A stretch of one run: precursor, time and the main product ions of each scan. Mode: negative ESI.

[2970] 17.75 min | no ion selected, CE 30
59.0  59, 117.0  28, 127.0  34,
132.9  24, 141.0  100, 143.0  24,
157.0  48, 181.1  17, 189.0  17,
193.0  31, 203.0  31, 216.9  17,
217.0  69, 220.9  21

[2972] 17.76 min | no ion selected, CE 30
59.0  94, 117.0  63, 127.0  63,
141.0  89, 143.0  42, 157.0  57,
179.0  26, 189.0  26, 203.0  36,
216.9  31, 217.0  100, 218.9  52,
220.9  31, 232.0  31

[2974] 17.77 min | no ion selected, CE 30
59.0  70, 103.0  22, 108.9  30,
118.9  30, 127.0  51, 141.0  91,
143.0  30, 157.0  83, 174.0  22,
193.0  29, 203.0  26, 216.9  30,
217.0  100, 241.0  52

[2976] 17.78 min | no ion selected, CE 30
59.0  92, 108.9  38, 117.0  86,
118.9  61, 127.0  100, 129.0  46,
141.0  94, 143.0  62, 157.0  69,
160.9  38, 181.1  38, 203.0  85,
216.9  54, 217.0  95

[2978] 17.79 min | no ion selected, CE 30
59.0  80, 92.9  35, 113.0  59,
117.0  40, 118.9  40, 127.0  74,
129.0  30, 141.0  65, 143.0  40,
157.0  40, 172.9  25, 193.0  32,
203.0  25, 217.0  100

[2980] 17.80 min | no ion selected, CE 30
59.0  69, 108.9  19, 113.0  31,
117.0  29, 119.0  23, 127.0  35,
132.9  31, 141.0  100, 143.0  62,
157.0  35, 178.9  23, 181.1  19,
193.0  19, 217.0  69

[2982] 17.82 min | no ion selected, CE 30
59.0  61, 108.9  29, 113.0  32,
116.9  43, 117.0  29, 127.0  43,
132.9  38, 141.0  100, 157.0  72,
189.0  29, 192.9  34, 203.0  53,
217.0  96, 241.0  38

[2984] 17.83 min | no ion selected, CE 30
59.0  77, 103.0  35, 108.9  26,
113.0  26, 117.0  35, 127.0  61,
129.0  31, 141.0  91, 157.0  65,
174.0  32, 203.0  40, 217.0  100,
232.0  30, 241.0  30

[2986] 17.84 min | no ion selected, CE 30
59.0  81, 103.0  33, 108.9  29,
110.9  24, 113.0  31, 117.0  33,
127.0  81, 129.0  29, 132.9  24,
141.0  100, 157.0  52, 189.0  33,
217.0  73, 241.0  38

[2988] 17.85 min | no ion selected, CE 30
59.0  58, 94.9  27, 103.0  37,
113.0  32, 117.0  68, 127.0  32,
132.9  32, 141.0  77, 143.0  50,
157.0  45, 174.0  41, 193.0  32,
203.0  45, 217.0  100

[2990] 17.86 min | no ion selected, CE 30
59.0  35, 113.0  23, 117.0  46,
127.0  50, 132.9  31, 141.0  100,
143.0  30, 157.0  46, 183.0  16,
193.0  20, 203.0  46, 217.0  58,
232.0  35, 459.3  19

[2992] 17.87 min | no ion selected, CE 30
59.0  83, 117.0  41, 127.0  74,
129.0  35, 133.0  35, 141.0  100,
143.0  46, 145.0  26, 157.0  70,
161.0  26, 175.0  26, 203.0  61,
216.9  30, 217.0  86

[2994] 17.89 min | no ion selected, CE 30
59.0  85, 92.9  40, 108.9  30,
113.0  30, 117.0  35, 119.0  34,
127.0  97, 133.0  35, 141.0  85,
143.0  35, 157.0  85, 181.1  35,
203.0  35, 217.0  100

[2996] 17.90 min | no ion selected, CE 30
59.0  55, 92.9  17, 127.0  48,
129.0  21, 132.9  24, 141.0  100,
143.0  27, 157.0  50, 181.1  25,
193.0  24, 203.0  31, 217.0  59,
221.0  18, 299.0  21

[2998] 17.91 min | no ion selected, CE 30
59.0  95, 92.9  31, 116.9  38,
117.0  57, 127.0  95, 132.9  42,
141.0  100, 143.0  60, 157.0  95,
158.9  28, 175.0  31, 193.0  43,
203.0  28, 217.0  81

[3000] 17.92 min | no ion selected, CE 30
59.0  54, 110.9  31, 117.0  32,
118.9  23, 127.0  53, 129.0  26,
130.9  35, 141.0  100, 143.0  31,
157.0  45, 179.0  23, 203.0  23,
217.0  24, 459.4  27

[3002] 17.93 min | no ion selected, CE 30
59.0  100, 103.0  24, 117.0  53,
127.0  100, 129.0  29, 130.9  33,
141.0  86, 145.0  24, 157.0  49,
193.0  29, 203.0  52, 217.0  71,
232.0  32, 241.0  38

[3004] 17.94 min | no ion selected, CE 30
59.0  70, 103.0  26, 108.9  22,
113.0  33, 116.9  26, 117.0  36,
127.0  63, 132.9  36, 141.0  100,
143.0  34, 157.0  70, 203.0  26,
217.0  86, 243.0  33

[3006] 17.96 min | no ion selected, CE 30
59.0  63, 116.9  25, 117.0  47,
127.0  67, 129.0  27, 131.0  20,
132.9  27, 141.0  100, 143.0  30,
157.0  40, 181.1  27, 203.0  27,
217.0  69, 239.0  18

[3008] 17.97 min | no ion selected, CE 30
59.0  89, 103.0  23, 113.0  23,
116.9  23, 117.0  47, 127.0  46,
129.0  27, 130.9  27, 141.0  100,
143.0  31, 157.0  73, 216.9  29,
217.0  62, 241.0  39

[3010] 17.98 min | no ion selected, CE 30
59.0  70, 113.0  28, 117.0  28,
127.0  50, 129.0  19, 132.9  33,
141.0  100, 157.0  48, 203.0  38,
216.9  21, 217.0  57, 232.0  22,
233.0  26, 241.0  22

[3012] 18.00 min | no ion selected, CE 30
59.0  47, 92.9  21, 116.9  21,
117.0  21, 119.0  18, 127.0  65,
129.0  21, 141.0  100, 143.0  38,
157.0  47, 173.0  21, 203.0  18,
217.0  65, 241.0  26

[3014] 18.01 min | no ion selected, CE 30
59.0  75, 108.9  20, 113.0  23,
117.0  25, 127.0  42, 131.0  20,
141.0  100, 143.0  30, 157.0  51,
193.0  33, 203.0  35, 217.0  73,
232.0  33, 233.0  30

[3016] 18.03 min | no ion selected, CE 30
59.0  52, 113.0  22, 116.9  22,
117.0  36, 127.0  49, 130.9  30,
141.0  100, 143.0  24, 157.0  42,
163.0  22, 181.1  19, 203.0  19,
217.0  54, 338.9  22

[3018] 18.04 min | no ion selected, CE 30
59.0  74, 117.0  29, 127.0  18,
130.9  32, 132.9  29, 141.0  100,
143.0  29, 157.0  42, 193.0  24,
203.0  39, 207.9  28, 217.0  28,
232.0  21, 241.0  29

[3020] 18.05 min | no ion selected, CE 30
59.0  100, 117.0  61, 119.0  20,
127.0  73, 130.9  39, 132.9  36,
141.0  93, 143.0  42, 157.0  61,
203.0  30, 217.0  61, 232.0  32,
233.0  29, 239.0  31

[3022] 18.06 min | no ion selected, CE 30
59.0  62, 101.0  25, 116.9  18,
117.0  28, 127.0  58, 130.9  23,
141.0  100, 143.0  40, 157.0  41,
181.1  21, 190.0  15, 217.0  41,
220.9  15, 241.0  21

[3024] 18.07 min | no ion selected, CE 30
59.0  96, 92.9  29, 116.9  28,
117.0  42, 119.0  29, 127.0  75,
134.9  28, 141.0  99, 143.0  47,
157.0  100, 203.0  29, 217.0  79,
241.0  33, 243.0  30

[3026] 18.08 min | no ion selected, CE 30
59.0  44, 116.9  26, 127.0  59,
129.0  21, 141.0  100, 143.0  56,
147.9  19, 157.0  53, 181.1  22,
203.0  31, 217.0  69, 232.0  24,
241.0  25, 299.0  22

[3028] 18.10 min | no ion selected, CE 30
59.0  63, 101.0  20, 116.9  25,
117.0  33, 127.0  60, 141.0  100,
143.0  30, 157.0  44, 203.0  33,
216.9  20, 217.0  40, 232.0  20,
241.0  20, 243.0  23

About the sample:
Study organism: Drosophila melanogaster
Acquired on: Waters Xevo QTofMS
This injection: genotype: wild-type; organism: Drosophila melanogaster; age: 7 days; sex: male; straine: w1118
Data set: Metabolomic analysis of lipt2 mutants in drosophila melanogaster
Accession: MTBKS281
